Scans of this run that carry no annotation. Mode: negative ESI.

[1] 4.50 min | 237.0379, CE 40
| m/z | rel. int. |
|---|---|
| 214.9536 | 100 |
| 214.9276 | 40 |
| 151.0407 | 23 |
| 152.9973 | 21 |
| 132.9908 | 16 |
| 104.9958 | 11 |
| 119.1120 | 10 |

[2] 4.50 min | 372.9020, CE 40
| m/z | rel. int. |
|---|---|
| 215.0614 | 100 |
| 300.9930 | 46 |
| 215.0872 | 31 |
| 122.0248 | 28 |
| 249.0638 | 17 |
| 304.9176 | 16 |
| 125.1105 | 14 |
| 284.3054 | 13 |
| 59.9745 | 12 |
| 118.0957 | 12 |

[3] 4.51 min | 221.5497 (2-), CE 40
| m/z | rel. int. |
|---|---|
| 192.9286 | 100 |
| 153.0183 | 55 |
| 174.9205 | 50 |
| 206.0236 | 24 |
| 92.9956 | 22 |
| 176.9357 | 22 |
| 202.9149 | 20 |
| 101.0246 | 17 |
| 79.7939 | 17 |
| 71.0132 | 16 |
| 52.1988 | 16 |
| 214.3797 | 15 |
| 218.0420 | 14 |
| 276.8542 | 14 |
| 98.5148 | 14 |
| 251.6466 | 13 |
| 100.3105 | 13 |
| 100.3035 | 13 |
| 59.3215 | 12 |
| 200.1478 | 12 |
| 154.0858 | 12 |
| 114.7303 | 12 |

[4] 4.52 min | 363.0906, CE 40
| m/z | rel. int. |
|---|---|
| 214.2219 | 100 |
| 214.2480 | 81 |
| 300.9877 | 49 |
| 295.1068 | 25 |
| 158.9788 | 20 |
| 226.9681 | 17 |
| 314.7190 | 14 |
| 269.3098 | 11 |

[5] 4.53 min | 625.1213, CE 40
| m/z | rel. int. |
|---|---|
| 217.0404 | 100 |
| 300.9911 | 32 |
| 217.0150 | 29 |
| 530.9281 | 18 |
| 70.0181 | 18 |
| 190.1422 | 17 |
| 147.8336 | 16 |
| 215.8624 | 16 |

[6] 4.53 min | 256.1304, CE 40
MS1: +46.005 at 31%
| m/z | rel. int. |
|---|---|
| 215.9345 | 100 |
| 256.1338 | 28 |
| 219.8481 | 25 |
| 76.0580 | 8 |

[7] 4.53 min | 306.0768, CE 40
| m/z | rel. int. |
|---|---|
| 144.0463 | 100 |
| 215.9414 | 46 |
| 215.9892 | 41 |
| 191.8116 | 34 |
| 50.9444 | 33 |
| 271.9926 | 32 |

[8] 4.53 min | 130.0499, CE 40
| m/z | rel. int. |
|---|---|
| 62.3759 | 100 |
| 73.4025 | 97 |
| 77.5038 | 85 |
| 122.5012 | 82 |
| 51.8669 | 80 |

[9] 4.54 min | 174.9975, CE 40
| m/z | rel. int. |
|---|---|
| 146.9603 | 100 |
| 118.9652 | 30 |

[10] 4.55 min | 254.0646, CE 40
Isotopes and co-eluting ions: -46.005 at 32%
| m/z | rel. int. |
|---|---|
| 213.9684 | 100 |
| 213.9947 | 44 |
| 254.0684 | 29 |
| 139.9016 | 9 |

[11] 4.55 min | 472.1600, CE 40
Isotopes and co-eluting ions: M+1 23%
| m/z | rel. int. |
|---|---|
| 300.9952 | 100 |
| 472.1614 | 27 |
| 96.9215 | 17 |
| 163.9600 | 15 |
| 79.9678 | 15 |
| 262.8599 | 15 |
| 279.1949 | 14 |
| 264.2195 | 14 |

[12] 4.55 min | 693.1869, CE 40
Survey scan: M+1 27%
| m/z | rel. int. |
|---|---|
| 300.9910 | 100 |
| 232.2549 | 41 |
| 67.0379 | 38 |
| 468.7355 | 35 |
| 217.8870 | 35 |
| 52.0110 | 32 |

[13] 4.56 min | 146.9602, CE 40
| m/z | rel. int. |
|---|---|
| 75.3062 | 100 |
| 120.3304 | 97 |
| 80.8132 | 95 |

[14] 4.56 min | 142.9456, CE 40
| m/z | rel. int. |
|---|---|
| 62.3945 | 100 |
| 111.0281 | 83 |
| 139.7687 | 59 |
| 93.3451 | 56 |

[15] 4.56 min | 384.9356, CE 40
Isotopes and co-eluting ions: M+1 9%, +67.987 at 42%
| m/z | rel. int. |
|---|---|
| 112.9857 | 100 |
| 218.8888 | 85 |
| 300.9876 | 56 |
| 135.0319 | 52 |
| 218.8631 | 41 |
| 180.9745 | 26 |
| 126.9186 | 25 |
| 188.1842 | 23 |
| 52.0488 | 21 |

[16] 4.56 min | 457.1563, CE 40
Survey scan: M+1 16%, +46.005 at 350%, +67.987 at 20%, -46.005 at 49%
| m/z | rel. int. |
|---|---|
| 153.0202 | 100 |
| 457.1591 | 97 |
| 301.0054 | 66 |
| 200.0829 | 58 |
| 300.1788 | 54 |
| 269.2432 | 50 |
| 80.9688 | 49 |
| 91.9433 | 49 |
| 190.9622 | 47 |

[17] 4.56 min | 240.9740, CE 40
| m/z | rel. int. |
|---|---|
| 173.0467 | 100 |
| 153.0567 | 89 |
| 130.9930 | 55 |
| 196.9844 | 55 |
| 150.9159 | 53 |
| 104.9534 | 36 |
| 212.9177 | 35 |
| 182.9012 | 31 |
| 173.0823 | 31 |
| 192.0769 | 29 |
| 194.9070 | 29 |
| 99.9588 | 29 |
| 63.8978 | 28 |
| 148.1539 | 27 |

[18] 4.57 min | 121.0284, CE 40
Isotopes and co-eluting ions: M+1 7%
| m/z | rel. int. |
|---|---|
| 121.0283 | 100 |
| 62.3764 | 7 |
| 67.4701 | 6 |
| 51.4035 | 6 |
| 73.2892 | 6 |
| 94.4562 | 5 |

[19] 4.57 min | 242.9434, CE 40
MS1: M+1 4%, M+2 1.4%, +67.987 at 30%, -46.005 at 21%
| m/z | rel. int. |
|---|---|
| 174.9552 | 100 |
| 146.9601 | 78 |
| 118.9650 | 15 |
| 218.1260 | 12 |
| 87.0082 | 7 |
| 218.1059 | 3 |

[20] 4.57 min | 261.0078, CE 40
| m/z | rel. int. |
|---|---|
| 215.2355 | 100 |
| 215.2617 | 91 |
| 261.0115 | 65 |
| 119.0498 | 31 |
| 181.0506 | 30 |
| 244.0620 | 19 |
| 250.0987 | 15 |
| 77.0536 | 15 |

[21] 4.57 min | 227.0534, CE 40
| m/z | rel. int. |
|---|---|
| 158.9777 | 100 |
| 130.9826 | 80 |
| 217.8611 | 58 |
| 181.0732 | 35 |
| 180.9145 | 29 |
| 114.9892 | 19 |
| 164.9278 | 18 |
| 163.0007 | 15 |
| 136.9324 | 13 |
| 152.9188 | 13 |
| 78.9582 | 13 |
| 167.0339 | 12 |
| 227.0560 | 12 |
| 142.9944 | 11 |
| 209.0468 | 9 |
| 134.8288 | 9 |
| 123.0066 | 9 |
| 83.0765 | 8 |
| 86.9932 | 8 |
| 208.1629 | 8 |
| 53.0199 | 7 |

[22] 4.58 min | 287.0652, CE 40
| m/z | rel. int. |
|---|---|
| 214.8981 | 100 |
| 241.0831 | 82 |
| 157.0762 | 61 |
| 219.0765 | 50 |
| 218.9847 | 13 |
| 103.8488 | 8 |

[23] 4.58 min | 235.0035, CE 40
| m/z | rel. int. |
|---|---|
| 148.0405 | 100 |
| 130.9948 | 82 |
| 166.9245 | 63 |
| 214.9372 | 55 |
| 235.0045 | 54 |
| 190.9453 | 49 |
| 90.1059 | 38 |

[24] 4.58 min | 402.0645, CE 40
| m/z | rel. int. |
|---|---|
| 215.2030 | 100 |
| 300.9783 | 29 |
| 150.0424 | 17 |
| 266.0923 | 12 |
| 334.0844 | 11 |
| 235.8743 | 9 |
| 255.9140 | 9 |

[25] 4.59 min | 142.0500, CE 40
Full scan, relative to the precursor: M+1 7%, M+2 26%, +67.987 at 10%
| m/z | rel. int. |
|---|---|
| 62.4077 | 100 |
| 99.3727 | 63 |

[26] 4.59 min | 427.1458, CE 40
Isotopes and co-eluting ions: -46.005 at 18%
| m/z | rel. int. |
|---|---|
| 300.9708 | 100 |
| 301.0136 | 88 |
| 427.1509 | 51 |
| 89.0241 | 36 |
| 103.9764 | 30 |

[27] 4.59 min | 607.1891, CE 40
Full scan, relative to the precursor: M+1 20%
| m/z | rel. int. |
|---|---|
| 215.1166 | 100 |
| 300.9957 | 41 |
| 215.1419 | 26 |
| 246.8547 | 11 |
| 79.0316 | 9 |

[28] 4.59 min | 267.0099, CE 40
| m/z | rel. int. |
|---|---|
| 150.0413 | 100 |
| 151.0457 | 74 |
| 151.0257 | 69 |
| 108.0202 | 23 |
| 133.0158 | 22 |
| 134.0198 | 22 |
| 198.9386 | 13 |
| 177.0617 | 13 |
| 216.8040 | 10 |
| 210.1470 | 8 |
| 109.0241 | 8 |
| 81.1138 | 7 |

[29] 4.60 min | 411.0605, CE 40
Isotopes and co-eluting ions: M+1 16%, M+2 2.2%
| m/z | rel. int. |
|---|---|
| 411.0605 | 100 |
| 96.9590 | 87 |
| 241.0025 | 14 |
| 300.9857 | 6 |
| 79.9567 | 5 |
| 95.9514 | 5 |
| 138.9707 | 4 |
| 225.0104 | 3 |
| 101.0240 | 2 |
| 73.0698 | 2 |
| 196.8739 | 2 |
| 148.0105 | 2 |

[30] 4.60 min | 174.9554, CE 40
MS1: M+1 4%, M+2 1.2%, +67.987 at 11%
| m/z | rel. int. |
|---|---|
| 146.9602 | 100 |
| 118.9651 | 31 |
| 174.9554 | 15 |

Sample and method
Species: Triticum aestivum
Acquired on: Thermo Q Exactive HF-X Orbitrap
Study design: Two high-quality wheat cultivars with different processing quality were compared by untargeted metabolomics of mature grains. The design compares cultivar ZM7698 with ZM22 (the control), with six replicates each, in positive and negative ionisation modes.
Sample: material: grain; extract: 80% methanol; strain: Zhoumai 22; method: negative polarity, C18; chromatography: Reversed phase; Thermo Hypersil GOLD C18 (100 x 2.1mm, 1.9um)
Dataset: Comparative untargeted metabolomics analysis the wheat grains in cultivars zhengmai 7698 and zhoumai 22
